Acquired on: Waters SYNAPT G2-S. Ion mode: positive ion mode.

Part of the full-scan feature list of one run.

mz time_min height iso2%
430.149 4.62 8.5e3 -
293.137 4.62 6.8e3 -
311.147 4.62 5.3e3 -
385.121 4.62 4.0e3 -
291.120 4.62 3.9e3 -
391.133 4.62 3.7e3 -
229.123 4.62 2.6e3 -
328.211 4.67 7.3e3 -
333.130 4.67 6.9e3 -
356.243 4.75 2.5e3 -
121.065 4.81 9.4e3 -
369.151 4.87 8.2e3 -
193.121 4.87 2.3e3 -
303.086 4.95 2.2e5 -
501.099 4.95 5.3e4 -
267.120 4.95 4.3e4 -
177.055 4.95 6.8e3 -
209.117 4.95 5.3e3 -
203.107 4.95 3.9e3 -
151.076 4.95 3.4e3 -
199.021 4.95 2.3e3 -
283.085 5.00 3.6e3 -
265.143 5.00 2.6e3 -
191.071 5.14 2.7e3 -
286.201 5.22 2.7e6 -
227.128 5.22 8.6e4 -
249.110 5.22 1.4e4 -
125.096 5.22 3.0e3 -
195.912 5.27 2.6e3 -
223.094 5.33 3.3e3 -
463.156 5.41 6.2e4 -
151.075 5.41 2.4e4 -
247.133 5.41 9.2e3 -
265.143 5.41 5.0e3 -
137.988 5.41 2.7e3 -
328.212 5.60 8.5e3 -
113.964 5.60 2.5e3 -
303.086 5.68 1.5e4 -
345.188 5.68 5.5e3 -
130.050 5.68 2.6e3 -
286.201 5.74 1.3e5 -
125.096 5.74 5.7e3 -
227.128 5.74 4.9e3 -
297.167 5.74 4.2e3 -
311.146 5.74 2.5e3 -
267.122 5.80 4.3e4 -
307.115 5.80 4.0e4 -
207.102 5.80 9.1e3 -
249.112 5.80 6.6e3 -
165.055 5.80 5.7e3 -
203.107 5.80 3.6e3 -
221.117 5.80 3.0e3 -
387.162 5.80 2.9e3 -
269.136 5.88 9.9e3 -
193.121 5.88 5.6e3 -
411.162 5.88 4.9e3 -
330.227 5.94 1.6e5 -
451.156 5.94 1.2e4 -
247.133 5.94 9.1e3 -
135.117 5.94 8.1e3 -
305.099 5.94 7.5e3 -
107.086 5.94 7.5e3 -
229.122 5.94 7.4e3 -
137.060 5.94 7.4e3 -
295.205 5.94 6.4e3 -
298.201 5.94 6.4e3 -
201.128 5.94 5.5e3 -
187.112 5.94 4.7e3 -
235.132 5.94 4.3e3 -
489.248 5.94 3.5e3 -
173.133 5.94 2.8e3 -
219.138 5.94 2.6e3 -
118.065 5.94 2.5e3 -
372.238 6.02 1.0e4 -
567.272 6.02 8.4e3 -
316.194 6.02 6.2e3 -
435.197 6.02 4.9e3 -
204.087 6.02 4.2e3 -
209.116 6.02 3.8e3 -
138.055 6.02 3.0e3 -
221.080 6.02 2.7e3 -
253.143 6.08 4.1e4 -
308.185 6.08 3.0e4 -
275.125 6.08 1.4e4 -
123.117 6.08 1.0e4 -
247.094 6.08 9.1e3 -
455.188 6.08 5.9e3 -
151.112 6.08 4.2e3 -
219.101 6.08 3.7e3 -
560.307 6.08 3.1e3 -
501.229 6.08 3.0e3 -
189.091 6.08 2.9e3 -
161.096 6.08 2.9e3 -
377.194 6.08 2.5e3 -
310.201 6.16 1.5e6 -
288.217 6.16 6.1e4 -
251.128 6.16 3.6e4 -
291.120 6.16 1.3e4 -
139.112 6.16 9.9e3 -
273.110 6.16 9.2e3 -
332.183 6.16 8.8e3 -
263.126 6.16 8.6e3 -
322.200 6.16 8.1e3 -
121.101 6.16 6.0e3 -
330.170 6.16 5.2e3 -
149.096 6.16 5.1e3 -
131.086 6.16 4.3e3 -
229.142 6.16 4.3e3 -
507.256 6.16 3.1e3 -
105.070 6.16 2.7e3 -
457.203 6.22 4.5e4 -
297.167 6.22 7.7e3 -
223.169 6.22 6.0e3 -
233.153 6.22 4.3e3 -
205.159 6.22 4.3e3 -
365.120 6.22 3.0e3 -
175.148 6.22 2.4e3 -
381.188 6.22 2.4e3 -
347.221 6.28 5.7e4 -
329.211 6.28 3.3e4 -
398.253 6.28 1.4e4 -
318.210 6.28 1.0e4 -
269.190 6.28 4.5e3 -
217.032 6.28 4.5e3 -
411.161 6.28 4.4e3 -
281.136 6.28 4.4e3 -
229.125 6.28 4.1e3 -
133.101 6.28 4.1e3 -
287.201 6.28 3.9e3 -
354.227 6.28 3.7e3 -
109.101 6.28 3.4e3 -
317.211 6.28 3.2e3 -
299.201 6.28 3.0e3 -
301.181 6.28 2.8e3 -
358.258 6.36 8.3e4 -
331.190 6.36 3.1e4 -
412.283 6.36 9.7e3 -
382.257 6.36 3.7e3 -
321.167 6.36 3.5e3 -
169.122 6.36 2.9e3 -
315.231 6.36 2.5e3 -
331.227 6.42 5.3e4 4
336.217 6.42 2.1e4 -
355.263 6.42 1.1e4 -
271.205 6.42 1.0e4 -
326.136 6.42 7.5e3 -
373.273 6.42 7.3e3 -
204.086 6.42 6.7e3 -
389.229 6.42 5.9e3 -
349.236 6.42 5.4e3 -
253.195 6.42 4.6e3 -
265.179 6.42 4.0e3 -
396.272 6.42 3.9e3 -
304.155 6.42 3.7e3 -
180.102 6.42 3.3e3 -
305.173 6.42 3.2e3 -
327.143 6.42 2.8e3 -
274.144 6.50 4.4e4 -
344.243 6.50 3.1e4 -
400.268 6.50 1.5e4 -
413.177 6.50 1.5e4 -
296.125 6.50 1.2e4 -
430.294 6.50 1.1e4 -
372.274 6.50 4.2e3 -
231.137 6.50 3.7e3 -
235.169 6.50 3.6e3 -
437.178 6.50 2.6e3 -
191.107 6.50 2.5e3 -
251.164 6.50 2.5e3 -
307.188 6.50 2.5e3 -
147.081 6.50 2.4e3 -
215.108 6.50 2.4e3 -
302.233 6.56 4.5e5 -
278.175 6.56 2.9e5 -
293.172 6.56 5.0e4 -
135.117 6.56 3.1e4 -
301.160 6.56 2.8e4 -
291.157 6.56 8.3e3 -
135.081 6.56 7.8e3 -
360.274 6.56 7.5e3 -
107.086 6.56 6.0e3 -
233.116 6.56 4.6e3 -
237.112 6.56 4.5e3 -
303.195 6.56 4.1e3 -
177.091 6.56 3.7e3 -
265.140 6.56 3.7e3 -
217.159 6.56 3.0e3 -
295.187 6.56 2.5e3 -
143.087 6.56 2.5e3 -
303.087 6.64 3.5e5 -
279.193 6.64 1.0e5 -
153.020 6.64 6.4e3 -
292.158 6.64 4.8e3 -
439.193 6.64 4.2e3 -
203.180 6.64 3.8e3 -
147.117 6.64 2.5e3 -
314.233 6.70 1.2e6 -
356.243 6.70 1.4e5 -
338.232 6.70 1.0e5 -
138.055 6.70 4.1e4 -
204.087 6.70 3.9e4 -
459.219 6.70 2.5e4 -
295.152 6.70 2.3e4 -
277.141 6.70 8.4e3 -
299.200 6.70 7.2e3 -
326.233 6.70 5.0e3 -
213.146 6.70 4.2e3 -
444.271 6.70 3.6e3 -
389.121 6.70 3.3e3 -
259.132 6.70 2.4e3 -
159.117 6.70 2.3e3 -
151.075 6.76 2.8e4 -
247.132 6.76 1.1e4 -
279.157 6.76 6.9e3 -
589.298 6.76 4.5e3 -
287.126 6.76 4.3e3 -
123.081 6.76 3.3e3 -
446.289 6.76 2.6e3 -
203.106 6.76 2.4e3 -
358.258 6.84 8.5e5 -
607.307 6.84 2.4e4 -
355.263 6.84 1.9e4 -
591.314 6.84 9.8e3 -
321.167 6.84 9.4e3 -
337.252 6.84 6.7e3 -
384.274 6.84 6.3e3 -
237.148 6.84 6.1e3 -
281.172 6.84 5.9e3 -
373.273 6.84 5.6e3 -
277.177 6.84 4.6e3 -
349.198 6.84 3.5e3 -
351.213 6.84 2.9e3 -
144.991 6.84 2.5e3 -
412.284 6.90 1.4e4 -
179.144 6.90 7.9e3 -
161.133 6.90 7.8e3 -
319.188 6.90 7.1e3 -
137.133 6.90 6.4e3 -
309.203 6.90 2.8e3 -
328.248 6.98 4.7e5 -
303.170 6.98 1.5e5 -
209.117 6.98 2.7e4 -
441.209 6.98 2.7e4 -
340.248 6.98 1.8e4 -
311.145 6.98 1.4e4 -
265.179 6.98 8.3e3 -
305.173 6.98 7.7e3 -
251.127 6.98 7.0e3 -
261.110 6.98 6.1e3 -
367.138 6.98 5.2e3 -
317.136 6.98 4.4e3 -
378.261 6.98 3.8e3 -
189.164 6.98 3.0e3 -
651.371 6.98 2.8e3 -
247.170 6.98 2.5e3 -
261.146 6.98 2.4e3 -
314.173 7.03 2.3e5 -
165.091 7.03 6.3e3 -
353.247 7.03 4.4e3 -
271.206 7.03 4.2e3 -
253.195 7.03 3.3e3 -
317.210 7.03 3.2e3 -
384.274 7.11 1.5e4 -
414.299 7.11 1.4e4 -
163.148 7.11 5.0e3 -
223.169 7.11 3.8e3 -
377.228 7.11 2.9e3 -
187.148 7.11 2.6e3 -
250.178 7.17 3.3e3 -
135.080 7.17 3.2e3 -
289.177 7.17 2.6e3 -
342.263 7.23 2.9e4 -
470.287 7.23 1.5e4 -
201.164 7.23 1.0e4 -
219.174 7.23 5.8e3 -
359.219 7.31 1.9e4 -
271.188 7.31 3.6e3 -
261.182 7.37 1.5e4 -
319.190 7.37 7.2e3 -
355.263 7.37 6.7e3 -
301.179 7.37 6.3e3 -
412.284 7.37 3.6e3 -
289.216 7.37 3.5e3 -
337.161 7.37 2.5e3 -
285.145 7.37 2.4e3 -
363.251 7.37 2.3e3 -
368.279 7.45 4.2e3 -
392.279 7.51 5.6e3 -
237.149 7.51 5.4e3 -
449.250 7.51 5.0e3 -
275.162 7.51 4.5e3 -
493.276 7.51 3.7e3 -
391.245 7.51 3.5e3 -
309.203 7.51 3.2e3 -
405.224 7.51 2.8e3 -
209.117 7.59 1.4e5 -
251.127 7.59 9.2e3 -
293.208 7.70 3.7e3 -
257.226 7.70 3.5e3 -
350.254 7.70 2.7e3 -
347.255 7.84 2.4e3 -
337.235 7.92 2.8e4 -
359.217 7.92 4.5e3 -
297.242 7.92 3.1e3 -
268.263 7.92 2.4e3 -
255.210 7.97 6.5e3 -
337.104 8.05 5.1e3 -
307.187 8.05 3.0e3 -
359.240 8.11 3.6e4 -
139.988 8.38 3.0e3 -
235.169 8.44 1.0e4 -
289.154 8.44 8.8e3 -
287.198 8.44 4.3e3 -
360.362 8.52 7.2e3 -
365.135 8.58 4.2e4 -
381.109 8.58 2.8e3 -
269.209 8.63 1.1e4 -
313.234 8.63 5.8e3 -
335.219 8.63 4.1e3 -
335.125 8.71 8.3e3 -
351.099 8.71 4.1e3 -
279.193 8.71 2.8e3 -
301.141 8.77 5.1e4 -
283.224 8.99 2.6e4 -
327.250 8.99 1.0e4 -
639.405 8.99 6.5e3 -
228.232 8.99 4.9e3 -
331.224 9.05 2.4e4 -
375.250 9.05 1.3e4 -
313.213 9.05 5.6e3 -
309.204 9.11 4.7e3 -
363.250 9.11 2.6e3 -
315.229 9.18 2.6e3 -
341.266 9.32 4.9e4 -
297.240 9.32 2.7e4 -
385.292 9.32 2.3e4 -
429.318 9.32 9.1e3 -
427.244 9.38 3.1e3 -
359.240 9.46 6.2e3 -
144.102 9.46 3.6e3 -
311.255 9.52 5.5e4 -
355.281 9.52 1.7e4 4
184.889 9.52 3.9e3 -
170.097 9.57 5.6e3 -
229.141 9.79 5.3e3 -
325.271 9.85 7.6e3 -
226.952 9.85 4.3e3 -
273.167 9.85 2.7e3 -
369.297 9.92 1.3e4 -
413.323 9.92 5.0e3 -
457.348 9.92 2.5e3 -
311.126 9.98 4.0e3 -
550.626 10.04 5.1e3 -
383.313 10.25 3.2e3 -
427.339 10.25 3.1e3 -
217.105 10.58 7.2e3 -
413.265 10.64 1.1e4 -
393.297 10.64 8.4e3 -
429.240 10.64 2.3e3 -
215.126 10.77 3.7e3 -
338.343 10.91 4.2e3 -
441.297 11.18 5.1e3 -
553.389 12.48 4.2e4 -
610.183 12.48 6.9e3 47
173.079 12.75 1.2e4 -
684.201 13.08 2.6e3 -
685.433 13.15 6.8e3 -
216.923 13.21 4.2e3 -
103.956 13.21 2.9e3 -
226.952 13.27 1.7e4 -
158.964 13.27 7.9e3 -
362.926 13.27 6.2e3 -
430.913 13.27 5.4e3 -
122.097 13.27 4.7e3 -
420.884 13.27 3.5e3 -
352.897 13.27 3.0e3 -
125.082 13.27 2.8e3 -
232.897 13.27 2.6e3 -
124.087 13.35 3.0e4 -
247.166 13.35 1.8e4 -
118.086 13.35 1.5e4 -
140.069 13.35 6.5e3 -
230.140 13.35 6.3e3 -
165.113 13.35 4.3e3 -
271.166 13.35 3.1e3 -
194.118 13.35 2.4e3 -
115.964 13.41 1.6e4 -
125.986 13.41 6.1e3 -
131.930 13.49 4.5e3 -
113.964 13.62 1.4e4 -
137.988 13.74 9.7e3 -
141.959 13.74 2.9e3 -
126.972 13.74 2.6e3 -
190.933 14.08 5.1e3 -
112.956 14.08 2.4e3 -
